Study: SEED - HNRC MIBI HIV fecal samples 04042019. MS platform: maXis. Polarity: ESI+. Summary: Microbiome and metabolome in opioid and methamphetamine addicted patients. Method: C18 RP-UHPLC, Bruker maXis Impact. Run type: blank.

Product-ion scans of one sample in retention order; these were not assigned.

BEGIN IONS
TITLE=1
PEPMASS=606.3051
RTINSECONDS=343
89.0603 40
90.0641 8
102.0698 6
114.1346 8
131.0697 14
133.0877 33
147.0817 46
154.9314 5
155.0976 6
171.9630 5
172.9433 6
173.0981 8
175.1024 14
177.1135 19
187.9320 5
191.1100 11
195.1243 12
203.1452 7
217.1247 5
221.1410 9
259.2071 100
260.2149 19
263.1618 8
283.1741 8
327.0980 6
397.2483 7
526.2832 7
563.3502 6
END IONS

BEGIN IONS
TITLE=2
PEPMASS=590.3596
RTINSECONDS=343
120.9575 54
122.9537 3
136.9222 6
138.9681 3
142.9405 3
154.9335 6
172.9428 6
190.9542 7
289.1462 100
290.1492 12
291.1458 6
305.1114 4
307.1581 6
311.1282 30
323.1229 9
341.1323 10
359.1440 6
END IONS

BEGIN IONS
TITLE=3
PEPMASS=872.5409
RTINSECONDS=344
120.9578 12
172.9446 4
190.9549 13
284.1911 15
285.1938 4
289.1464 100
290.1500 16
291.1428 6
305.1115 5
306.1734 7
307.1577 7
311.1283 29
323.1223 12
341.1326 19
359.1431 10
421.0905 4
491.3116 4
509.3252 6
527.3326 3
588.2932 13
589.2977 4
593.2490 9
606.3048 8
611.2632 9
END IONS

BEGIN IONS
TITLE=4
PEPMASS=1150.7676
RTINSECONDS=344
284.1912 100
285.1948 13
286.1902 5
289.1464 40
290.1492 5
301.2177 32
302.2211 5
306.1739 11
311.1279 6
555.3045 3
572.3311 4
588.2934 10
599.2659 4
606.3054 6
END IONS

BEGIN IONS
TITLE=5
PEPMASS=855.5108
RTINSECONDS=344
120.9578 19
289.1463 100
290.1495 14
291.1426 6
306.1732 4
307.1572 7
311.1287 16
341.1332 4
END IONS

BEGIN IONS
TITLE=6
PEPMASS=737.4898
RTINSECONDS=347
87.0446 5
89.0613 23
117.0915 4
131.0728 3
133.0876 50
147.0826 17
148.0858 4
173.0975 6
175.0977 4
177.1136 31
221.1383 8
239.1515 4
259.2085 100
260.2112 18
283.1772 5
327.2029 6
371.2285 4
415.2560 5
476.3099 4
END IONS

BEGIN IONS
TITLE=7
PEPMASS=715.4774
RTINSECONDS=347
89.0612 38
113.1358 5
119.0889 3
133.0863 64
147.0821 17
157.0858 4
173.0972 4
175.0992 5
177.1127 37
178.1198 4
199.1146 6
203.1434 5
221.1407 9
239.1548 4
259.2078 100
260.2104 26
265.1671 8
283.1752 8
284.1866 4
309.1909 5
311.1254 11
327.2101 9
371.2310 4
415.2588 6
459.2801 4
481.2665 4
635.4002 4
713.4020 3
END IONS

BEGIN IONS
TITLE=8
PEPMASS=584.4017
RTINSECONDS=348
89.0608 8
120.9579 6
133.0874 19
147.0818 6
154.9331 4
173.0975 3
177.1138 7
259.2078 20
260.2146 4
284.1920 100
285.1956 16
286.1908 3
289.1466 9
301.2194 4
323.1219 4
341.1316 6
359.1418 3
END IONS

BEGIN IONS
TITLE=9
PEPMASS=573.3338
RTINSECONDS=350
120.9576 54
133.0874 4
138.9700 7
147.0812 3
289.1466 100
290.1526 11
291.1433 5
307.1517 4
311.1300 29
437.1927 5
438.2057 4
522.3160 3
END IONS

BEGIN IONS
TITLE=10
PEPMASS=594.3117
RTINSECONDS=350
120.9570 4
142.9402 14
311.1293 100
312.1324 14
313.1254 5
329.1401 6
END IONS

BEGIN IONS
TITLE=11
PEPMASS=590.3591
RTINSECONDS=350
120.9576 53
136.9231 3
142.9405 5
154.9337 5
172.9433 4
190.9559 5
289.1472 100
290.1501 12
291.1471 5
305.1124 5
307.1568 5
311.1292 44
323.1212 6
341.1353 11
359.1448 6
END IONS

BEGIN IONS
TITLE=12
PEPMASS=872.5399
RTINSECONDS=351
120.9580 10
190.9560 11
284.1916 17
285.1958 4
289.1468 100
290.1501 12
291.1427 5
305.1146 3
306.1729 8
307.1584 6
311.1289 37
312.1336 3
323.1236 11
341.1332 14
359.1437 8
439.0985 4
443.0797 3
491.3106 3
509.3242 6
527.3295 4
588.2957 15
589.2984 4
593.2504 12
599.2710 4
606.3055 8
611.2636 9
END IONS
